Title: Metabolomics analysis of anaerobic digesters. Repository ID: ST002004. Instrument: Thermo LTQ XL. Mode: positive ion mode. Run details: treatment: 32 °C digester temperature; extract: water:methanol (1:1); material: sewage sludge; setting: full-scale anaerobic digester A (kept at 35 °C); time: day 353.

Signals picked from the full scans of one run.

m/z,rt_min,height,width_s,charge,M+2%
480.279,16.98,9.7e3,37,-,-
104.992,16.99,2.7e4,20,-,-
158.985,16.99,1.5e4,26,-,-
268.103,16.99,1.2e4,33,-,-
273.166,16.99,9.5e3,24,-,-
172.907,16.99,8.1e3,8,-,-
98.975,17.01,2.5e4,7,-,-
199.180,17.01,9.5e3,18,-,-
118.086,17.02,2.5e4,6,-,-
178.125,17.02,2.3e4,10,-,-
256.949,17.02,1.3e4,17,-,-
176.139,17.04,3.0e4,10,-,-
279.159,17.04,2.2e4,12,-,-
370.295,17.04,1.6e4,44,-,-
202.019,17.04,1.2e4,21,-,-
256.950,17.04,1.1e4,30,-,-
159.999,17.04,9.2e3,20,-,-
503.375,17.04,8.9e3,9,-,-
524.305,17.04,8.8e3,7,-,-
309.098,17.04,7.9e3,6,-,-
330.337,17.04,7.7e3,7,-,-
195.122,17.04,7.6e3,6,-,-
165.109,17.05,1.8e5,69,-,-
200.026,17.05,5.0e4,7,-,-
124.094,17.05,2.8e4,28,-,-
165.965,17.05,2.8e4,22,-,-
98.975,17.05,1.7e4,19,-,-
131.162,17.05,9.2e3,7,-,-
183.061,17.05,8.9e3,34,-,-
411.321,17.05,8.6e3,22,-,-
114.091,17.07,1.7e4,31,-,-
191.022,17.07,1.1e4,35,-,-
167.110,17.07,9.8e3,15,-,-
274.274,17.07,9.7e3,19,-,-
82.026,17.07,9.7e3,29,-,-
391.224,17.07,8.1e3,6,-,-
208.990,17.08,1.6e4,49,-,-
163.132,17.08,1.0e4,10,-,-
182.991,17.08,8.4e3,20,-,-
287.116,17.10,7.0e4,15,-,-
181.979,17.10,1.1e4,49,-,-
242.087,17.10,9.7e3,18,-,-
464.307,17.10,9.4e3,15,-,-
153.090,17.11,1.5e4,12,-,-
96.921,17.11,1.5e4,52,-,-
243.287,17.11,1.3e4,63,-,-
317.989,17.11,1.1e4,10,-,-
356.472,17.11,7.7e3,6,-,-
474.975,17.13,1.1e4,51,-,-
358.367,17.13,1.1e4,7,-,-
200.018,17.14,1.9e4,10,-,-
200.014,17.14,9.0e3,5,-,-
69.044,17.14,7.5e3,6,-,-
219.017,17.15,2.8e5,71,-,-
114.091,17.15,1.6e4,23,-,-
325.072,17.17,1.7e4,22,-,-
104.107,17.17,1.2e4,23,-,-
391.284,17.18,1.5e4,20,-,-
305.156,17.20,1.0e4,12,-,-
139.991,17.20,8.4e3,13,-,-
87.091,17.21,3.0e4,26,-,-
158.985,17.21,1.9e4,8,-,-
199.001,17.21,1.4e4,15,-,-
65.019,17.21,8.0e3,10,-,-
358.012,17.23,8.1e3,36,-,-
178.125,17.24,2.4e4,24,-,-
306.263,17.24,1.4e4,12,-,-
464.306,17.24,1.2e4,10,-,-
217.104,17.24,1.2e4,13,-,-
164.119,17.24,1.1e4,12,-,-
164.103,17.26,2.5e4,15,-,-
59.062,17.26,1.2e4,12,-,-
168.122,17.26,9.5e3,23,-,-
158.996,17.30,1.8e5,11,-,-
241.528,17.30,1.2e4,10,-,-
420.279,17.30,1.0e4,36,-,-
317.988,17.30,9.6e3,9,-,-
197.955,17.30,8.7e3,7,-,-
146.093,17.32,1.8e4,15,-,-
109.075,17.32,1.1e4,8,-,-
411.321,17.32,9.6e3,16,-,-
287.116,17.33,8.1e4,6,-,-
183.047,17.33,2.0e4,16,-,-
60.057,17.35,1.0e4,7,-,-
225.002,17.35,9.1e3,16,-,-
377.006,17.36,1.1e4,29,-,-
325.072,17.38,1.8e4,4,-,-
65.019,17.38,1.1e4,8,-,-
90.525,17.38,9.4e3,9,-,-
277.477,17.38,7.8e3,7,-,-
146.980,17.39,2.0e4,43,-,-
240.015,17.39,1.4e4,10,-,-
204.141,17.39,1.2e4,23,-,-
158.982,17.39,9.3e3,13,-,-
330.336,17.39,8.1e3,9,-,-
268.097,17.41,2.5e4,8,-,-
77.071,17.41,2.1e4,12,-,-
112.895,17.41,2.0e4,53,-,-
455.347,17.41,1.6e4,33,-,-
104.107,17.41,1.4e4,17,-,-
166.112,17.41,1.2e4,51,-,-
288.117,17.41,1.1e4,39,-,-
66.149,17.41,1.1e4,221,-,-
306.263,17.41,1.0e4,9,-,-
146.099,17.41,9.3e3,4,-,-
218.943,17.41,7.8e3,12,-,-
218.033,17.42,2.0e5,78,-,-
158.996,17.42,2.0e5,31,-,-
164.107,17.42,5.3e4,9,-,-
150.094,17.42,1.3e4,16,-,-
124.086,17.42,1.2e4,28,-,-
98.975,17.44,1.8e4,18,-,-
256.939,17.44,1.4e4,33,-,-
268.102,17.45,1.3e4,31,-,-
200.042,17.45,1.1e4,14,-,-
217.104,17.45,9.9e3,10,-,-
568.330,17.45,7.7e3,11,-,-
164.105,17.47,3.8e4,4,-,-
503.375,17.47,1.2e4,10,-,-
159.999,17.47,8.7e3,12,-,-
307.488,17.47,7.6e3,12,-,-
200.013,17.48,9.9e3,7,-,-
83.060,17.48,8.7e3,14,-,-
286.119,17.50,2.4e4,8,-,-
198.950,17.51,1.4e4,50,-,-
277.477,17.51,1.1e4,4,-,-
164.098,17.51,1.1e4,14,-,-
261.130,17.51,1.0e4,31,-,-
197.955,17.53,1.1e4,19,-,-
286.109,17.53,8.4e3,5,-,-
286.106,17.54,9.2e3,12,-,-
130.158,17.56,1.2e5,172,-,-
146.094,17.56,1.5e4,22,-,-
141.005,17.56,1.3e4,65,-,-
114.892,17.56,9.5e3,21,-,-
287.116,17.57,8.5e4,18,-,-
193.143,17.57,1.1e4,32,-,-
164.106,17.59,5.2e4,12,-,-
302.305,17.59,1.2e4,26,-,-
480.280,17.59,1.1e4,30,-,-
185.021,17.59,1.1e4,18,-,-
225.002,17.59,8.3e3,5,-,-
204.994,17.60,2.9e4,53,-,-
74.096,17.62,1.3e5,91,-,-
131.162,17.62,9.4e3,37,-,-
411.321,17.62,8.3e3,9,-,-
256.964,17.63,5.6e4,72,-,-
325.072,17.63,1.7e4,28,-,-
207.159,17.63,8.8e3,9,-,-
81.987,17.65,3.8e4,32,-,-
117.113,17.65,1.5e4,19,-,-
193.143,17.65,1.3e4,8,-,-
183.061,17.65,9.9e3,17,-,-
503.377,17.65,8.0e3,13,-,-
256.948,17.65,7.5e3,6,-,-
77.071,17.66,2.0e4,14,-,-
546.399,17.66,1.3e4,23,-,-
420.280,17.66,9.9e3,15,-,-
298.994,17.66,9.3e3,8,-,-
459.350,17.66,7.9e3,10,-,-
105.042,17.67,2.2e4,48,-,-
158.985,17.67,1.9e4,19,-,-
151.096,17.67,1.2e4,31,-,-
98.975,17.69,1.5e4,3,-,-
146.099,17.69,1.2e4,12,-,-
164.120,17.69,9.2e3,4,-,-
256.951,17.69,7.5e3,9,-,-
165.115,17.69,7.4e3,5,-,-
326.066,17.70,1.5e4,59,-,-
163.132,17.70,9.7e3,11,-,-
277.478,17.70,9.6e3,11,-,-
165.050,17.72,7.5e3,12,-,-
286.120,17.75,1.4e4,12,-,-
358.367,17.75,1.1e4,45,-,-
240.015,17.75,8.7e3,4,-,-
65.019,17.76,1.1e4,10,-,-
199.001,17.78,1.3e4,16,-,-
82.026,17.78,8.4e3,6,-,-
172.907,17.78,7.5e3,8,-,-
435.252,17.79,1.6e4,6,-,-
274.273,17.79,7.7e3,5,-,-
181.028,17.82,3.6e5,19,-,-
164.079,17.82,1.2e4,37,-,-
267.171,17.82,9.9e3,22,-,-
298.994,17.84,9.5e3,10,-,-
164.140,17.85,1.1e4,36,-,-
124.086,17.85,7.9e3,21,-,-
200.027,17.87,2.2e4,29,-,-
200.018,17.87,2.2e4,23,-,-
200.028,17.87,1.5e4,20,-,-
153.090,17.87,1.2e4,10,-,-
104.107,17.87,9.6e3,9,-,-
200.015,17.87,8.5e3,6,-,-
508.331,17.87,8.2e3,14,-,-
81.987,17.88,4.5e4,5,-,-
306.264,17.88,9.3e3,11,-,-
165.109,17.90,1.8e5,14,1,-
88.075,17.91,8.3e4,173,-,-
273.166,17.91,9.0e3,7,-,-
464.305,17.91,8.8e3,19,-,-
524.306,17.91,8.8e3,6,-,-
195.122,17.91,8.5e3,22,-,-
87.091,17.93,1.7e4,24,-,-
286.107,17.93,1.4e4,15,-,-
100.112,17.93,7.8e3,13,-,-
139.990,17.94,1.1e4,24,-,-
109.076,17.99,8.6e3,20,-,-
287.116,18.00,7.2e4,20,-,-
114.091,18.00,2.0e4,37,-,-
325.073,18.00,1.7e4,5,-,-
155.154,18.00,1.6e4,32,-,-
82.970,18.00,1.2e4,104,-,-
146.094,18.02,1.5e4,7,-,-
326.068,18.02,1.2e4,26,-,-
241.529,18.02,7.8e3,8,-,-
274.274,18.03,9.4e3,13,-,-
232.929,18.03,7.8e3,9,-,-
330.336,18.05,8.1e3,9,-,-
77.071,18.06,2.4e4,21,-,-
104.992,18.06,2.2e4,54,-,-
223.005,18.06,9.3e3,14,-,-
158.985,18.08,1.4e4,32,-,-
158.000,18.08,7.9e3,7,-,-
202.019,18.11,1.1e4,7,-,-
420.280,18.11,8.8e3,8,-,-
256.947,18.11,8.6e3,4,-,-
150.094,18.12,1.4e4,13,-,-
286.108,18.12,1.1e4,17,-,-
65.019,18.12,9.1e3,45,-,-
158.984,18.14,1.2e4,30,-,-
217.104,18.14,9.6e3,37,-,-
140.001,18.15,3.7e5,12,-,-
200.018,18.15,1.3e4,9,-,-
131.117,18.15,7.6e3,7,-,-
118.086,18.17,2.6e4,14,-,-
98.975,18.17,2.1e4,7,-,-
164.123,18.17,9.6e3,8,-,-
146.099,18.18,1.3e4,4,-,-
163.132,18.18,1.1e4,13,-,-
199.180,18.18,9.9e3,11,-,-
240.015,18.18,7.7e3,9,-,-
181.028,18.20,3.7e5,46,-,-
158.996,18.20,1.3e5,35,-,-
130.158,18.20,1.2e5,160,-,-
109.076,18.20,1.2e4,6,-,-
139.990,18.20,8.1e3,13,-,-
140.001,18.24,3.5e5,13,-,-
268.099,18.26,2.0e4,5,-,-
153.089,18.26,1.1e4,10,-,-
243.287,18.26,9.7e3,42,-,-
112.895,18.27,2.2e4,22,-,-
325.072,18.27,1.6e4,19,-,-
256.939,18.27,1.3e4,15,-,-
391.224,18.27,1.1e4,18,-,-
168.122,18.27,9.1e3,13,-,-
144.981,18.29,4.0e4,63,-,-
414.321,18.29,2.1e4,28,-,-
255.989,18.29,9.0e3,23,-,-
524.305,18.30,9.1e3,9,-,-
200.018,18.32,1.8e4,14,-,-
200.029,18.32,1.1e4,12,-,-
178.125,18.33,2.1e4,72,-,-
288.117,18.33,1.1e4,31,-,-
165.116,18.33,9.2e3,8,-,-
377.007,18.35,1.1e4,19,-,-
139.993,18.35,1.0e4,5,-,-
436.254,18.35,9.7e3,5,-,-
267.171,18.35,9.3e3,8,-,-
164.098,18.35,7.9e3,12,-,-
164.104,18.38,2.2e4,23,-,-
242.087,18.38,1.3e4,72,-,-
166.113,18.38,1.2e4,33,-,-
199.001,18.38,1.1e4,13,-,-
164.099,18.38,9.7e3,9,-,-
287.116,18.39,8.8e4,25,-,-
118.086,18.39,2.9e4,40,-,-
358.012,18.39,7.8e3,6,-,-
200.018,18.41,1.6e4,28,-,-
158.986,18.42,1.6e4,20,-,-
183.047,18.42,1.4e4,18,-,-
261.130,18.42,7.7e3,6,-,-
140.001,18.44,3.9e5,4,-,-
256.951,18.44,1.0e4,13,-,-
391.224,18.44,9.0e3,13,-,-
104.992,18.47,2.2e4,47,-,-
146.094,18.47,1.5e4,12,-,-
136.940,18.48,9.6e4,107,-,-
96.921,18.48,1.7e4,9,-,-
277.104,18.48,9.8e3,10,-,-
268.097,18.49,1.7e4,23,-,-
289.112,18.49,1.1e4,6,-,-
139.990,18.49,8.5e3,35,-,-
114.892,18.49,8.3e3,27,-,-
165.109,18.51,1.9e5,30,1,-
60.057,18.51,1.2e4,14,-,-
117.113,18.51,8.4e3,9,-,-
459.350,18.52,8.6e3,9,-,-
524.305,18.54,9.8e3,16,-,-
267.172,18.54,9.4e3,19,-,-
140.001,18.55,3.2e5,6,-,-
83.060,18.55,1.2e4,56,-,-
165.050,18.55,9.5e3,12,-,-
212.086,18.55,8.0e3,10,-,-
165.965,18.58,1.5e4,31,-,-
262.981,18.58,1.3e4,8,-,-
81.044,18.58,9.6e3,15,-,-
241.529,18.60,9.6e3,5,-,-
140.001,18.61,3.5e5,4,-,-
105.042,18.61,1.5e4,27,-,-
191.022,18.61,8.0e3,6,-,-
268.098,18.63,1.6e4,30,-,-
200.042,18.63,8.7e3,30,-,-
165.109,18.64,1.9e5,11,1,-
164.104,18.64,2.5e4,14,-,-
294.929,18.64,1.7e4,19,-,-
204.141,18.64,1.1e4,141,-,-
358.011,18.64,7.6e3,5,-,-
114.091,18.66,1.4e4,27,-,-
164.121,18.66,1.4e4,7,-,-
155.154,18.66,1.0e4,40,-,-
372.347,18.66,9.8e3,5,-,-
223.005,18.66,9.2e3,27,-,-
289.113,18.66,8.1e3,6,-,-
171.149,18.67,6.7e4,261,-,-
117.113,18.67,2.0e4,6,-,-
344.167,18.67,1.7e4,4,-,-
288.117,18.67,1.5e4,19,-,-
286.121,18.67,1.3e4,21,-,-
193.143,18.67,1.1e4,16,-,-
464.305,18.67,9.6e3,20,-,-
140.001,18.69,3.2e5,12,-,-
325.072,18.69,1.5e4,30,-,-
199.180,18.69,9.8e3,46,-,-
164.140,18.72,1.4e4,38,-,-
164.079,18.72,1.2e4,38,-,-
163.132,18.72,7.8e3,19,-,-
262.981,18.72,7.6e3,5,-,-
326.067,18.73,1.2e4,34,-,-
202.027,18.73,9.6e3,36,-,-
168.122,18.75,7.6e3,16,-,-
105.042,18.76,1.6e4,55,-,-
480.280,18.76,1.2e4,26,-,-
220.021,18.76,9.4e3,13,-,-
158.985,18.76,7.9e3,9,-,-
146.093,18.78,1.7e4,20,-,-
98.975,18.79,1.3e4,11,-,-
420.280,18.79,1.2e4,31,-,-
165.109,18.81,1.9e5,4,-,-
87.091,18.81,1.5e4,26,-,-
158.996,18.82,9.6e4,13,-,-
256.950,18.82,8.0e3,5,-,-
309.098,18.87,9.0e3,47,-,-
114.091,18.88,1.6e4,30,-,-
358.367,18.88,1.0e4,47,-,-
114.893,18.88,9.4e3,10,-,-
164.114,18.90,3.6e4,9,-,-
124.086,18.90,1.1e4,33,-,-
306.263,18.90,8.7e3,6,-,-
140.001,18.93,2.9e5,12,-,-
112.895,18.93,2.2e4,17,-,-
146.094,18.93,1.3e4,18,-,-
302.305,18.93,1.1e4,74,-,-
256.951,18.93,8.1e3,10,-,-
150.094,18.94,1.5e4,10,-,-
165.116,18.94,1.1e4,13,-,-
98.975,18.94,1.0e4,13,-,-
96.921,18.94,1.0e4,9,-,-
286.107,18.96,2.0e4,30,-,-
286.122,18.96,1.3e4,5,-,-
325.072,18.97,1.6e4,15,-,-
207.159,18.97,9.7e3,13,-,-
372.347,18.97,7.9e3,19,-,-
77.071,19.00,1.6e4,9,-,-
164.100,19.00,1.2e4,20,-,-
109.076,19.00,1.1e4,46,-,-
256.939,19.00,9.3e3,8,-,-
104.107,19.03,1.4e4,12,-,-
306.263,19.03,8.2e3,12,-,-
140.001,19.05,3.2e5,12,-,-
104.992,19.06,2.1e4,11,-,-
96.921,19.06,1.4e4,12,-,-
326.069,19.08,1.0e4,16,-,-
59.061,19.11,1.1e4,20,-,-
406.202,19.11,8.8e3,23,-,-
165.109,19.12,2.1e5,41,-,-
158.996,19.12,1.1e5,56,-,-
286.105,19.12,1.3e4,39,-,-
480.280,19.12,1.1e4,15,-,-
391.284,19.12,1.1e4,7,-,-
114.892,19.12,8.5e3,9,-,-
398.001,19.12,8.4e3,23,-,-
414.953,19.14,9.1e3,21,-,-
184.045,19.17,1.2e4,7,-,-
202.027,19.17,8.2e3,16,-,-
212.086,19.17,7.8e3,14,-,-
139.987,19.17,7.7e3,11,-,-
117.113,19.18,1.2e4,18,-,-
200.027,19.20,1.1e4,12,-,-
155.154,19.20,1.1e4,24,-,-
146.099,19.20,9.3e3,27,-,-
